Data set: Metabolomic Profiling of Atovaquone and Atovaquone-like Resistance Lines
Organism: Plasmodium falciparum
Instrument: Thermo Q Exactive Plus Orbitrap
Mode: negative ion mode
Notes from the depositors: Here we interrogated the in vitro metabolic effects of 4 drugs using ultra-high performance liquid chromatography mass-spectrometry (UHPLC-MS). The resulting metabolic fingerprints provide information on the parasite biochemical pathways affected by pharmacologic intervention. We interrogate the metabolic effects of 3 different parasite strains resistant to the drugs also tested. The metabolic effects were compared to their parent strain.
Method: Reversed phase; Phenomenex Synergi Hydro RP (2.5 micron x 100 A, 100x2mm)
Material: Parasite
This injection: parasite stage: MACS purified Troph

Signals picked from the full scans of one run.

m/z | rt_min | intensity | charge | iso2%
306.033 | 1.93 | 2.5e5 | 1 | 6
394.053 | 1.93 | 1.1e5 | 1 | -
388.036 | 1.93 | 1.0e5 | - | -
243.062 | 1.98 | 9.4e4 | 1 | -
132.012 | 2.08 | 5.5e5 | 1 | 4
214.016 | 2.08 | 3.0e5 | 1 | -
96.970 | 2.09 | 5.5e5 | - | -
169.048 | 2.09 | 2.8e5 | - | -
341.183 | 2.12 | 2.8e5 | 1 | -
299.122 | 2.13 | 9.1e4 | 1 | -
335.090 | 2.15 | 1.9e5 | 1 | -
191.073 | 2.15 | 1.4e5 | 1 | -
196.074 | 2.16 | 2.1e5 | 1 | -
251.071 | 2.19 | 9.6e4 | - | -
234.976 | 2.20 | 3.2e5 | - | -
198.932 | 2.20 | 1.3e5 | - | -
236.971 | 2.20 | 1.2e5 | - | -
269.081 | 2.20 | 1.1e5 | - | -
202.987 | 2.20 | 9.5e4 | - | -
96.970 | 2.21 | 5.1e5 | - | -
299.006 | 2.21 | 4.4e5 | - | -
232.975 | 2.21 | 3.8e5 | - | -
263.994 | 2.21 | 3.2e5 | 1 | -
178.973 | 2.21 | 2.0e5 | - | -
192.088 | 2.21 | 1.5e5 | 1 | -
381.009 | 2.22 | 1.0e5 | - | -
166.051 | 2.23 | 1.4e5 | 1 | -
135.045 | 2.23 | 9.3e4 | - | -
218.006 | 2.24 | 1.6e5 | 1 | -
491.102 | 2.24 | 9.0e4 | 1 | -
96.970 | 2.28 | 5.5e5 | - | -
203.973 | 2.28 | 1.1e5 | - | -
500.236 | 2.29 | 3.2e5 | 1 | -
181.010 | 2.31 | 1.7e5 | - | -
294.093 | 2.35 | 3.6e5 | 1 | -
130.072 | 2.35 | 1.1e5 | - | -
96.970 | 2.36 | 5.9e5 | - | -
409.099 | 2.36 | 5.6e5 | 1 | -
213.094 | 2.36 | 3.4e5 | - | -
308.125 | 2.36 | 2.4e5 | 1 | -
